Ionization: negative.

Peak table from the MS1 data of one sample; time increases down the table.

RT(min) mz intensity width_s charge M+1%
19.01 359.706 3.0e1 10 - -
19.01 507.601 2.4e1 7 - -
19.01 146.926 2.2e1 5 - -
19.01 401.797 1.5e1 8 - -
19.03 445.668 2.4e1 12 - -
19.03 321.749 2.1e1 8 - -
19.03 396.812 1.9e1 10 - -
19.03 142.891 1.3e1 17 - -
19.03 421.673 1.2e1 9 - -
19.05 526.683 1.5e1 11 - -
19.06 274.785 2.4e1 14 - -
19.06 143.890 2.2e1 13 - -
19.06 145.893 1.8e1 20 - -
19.06 438.654 1.6e1 10 - -
19.06 454.739 1.6e1 12 - -
19.08 240.856 3.1e1 8 - -
19.08 450.666 2.8e1 6 - -
19.08 512.599 2.1e1 12 - -
19.08 166.881 2.0e1 12 - -
19.08 609.606 1.8e1 8 - -
19.08 461.736 1.7e1 9 - -
19.10 310.779 3.5e1 13 - -
19.10 309.778 2.7e1 8 - -
19.10 187.882 1.8e1 9 - -
19.10 535.589 1.1e1 7 - -
19.11 137.002 2.7e1 6 - -
19.11 505.592 1.9e1 9 - -
19.13 247.929 2.8e1 27 - -
19.13 219.827 2.2e1 9 - -
19.13 546.574 1.1e1 8 - -
19.15 448.666 2.6e1 10 - -
19.17 298.783 3.3e1 26 - -
19.17 394.806 2.5e1 10 - -
19.17 504.604 2.0e1 8 - -
19.17 377.697 1.8e1 6 - -
19.17 632.540 1.8e1 12 - -
19.18 218.824 2.1e1 32 - -
19.18 536.689 2.1e1 9 - -
19.18 402.698 2.0e1 10 - -
19.20 454.761 1.5e1 6 - -
19.20 736.490 1.0e1 6 - -
19.22 217.818 1.9e1 6 - -
19.22 294.787 1.8e1 8 - -
19.22 357.699 1.5e1 10 - -
19.22 419.677 1.4e1 8 - -
19.23 446.743 2.3e1 7 - -
19.25 240.859 3.2e1 9 - -
19.25 144.891 2.0e1 9 - -
19.25 393.813 1.8e1 9 - -
19.25 579.539 1.2e1 5 - -
19.27 358.711 2.5e1 12 - -
19.27 504.585 1.2e1 9 - -
19.28 362.704 3.2e1 10 - -
19.30 449.656 2.2e1 18 - -
19.30 276.788 2.0e1 7 - -
19.32 400.696 1.4e1 11 - -
19.32 681.471 8.8e0 9 - -
19.34 394.818 1.8e1 10 - -
19.34 635.548 1.5e1 4 - -
19.37 446.668 3.0e1 10 - -
19.39 187.885 1.5e1 4 - -
19.39 436.653 1.2e1 8 - -
19.40 452.655 2.3e1 18 - -
19.40 243.849 1.6e1 4 - -
19.42 296.782 3.0e1 22 - -
19.42 691.543 9.1e0 5 - -
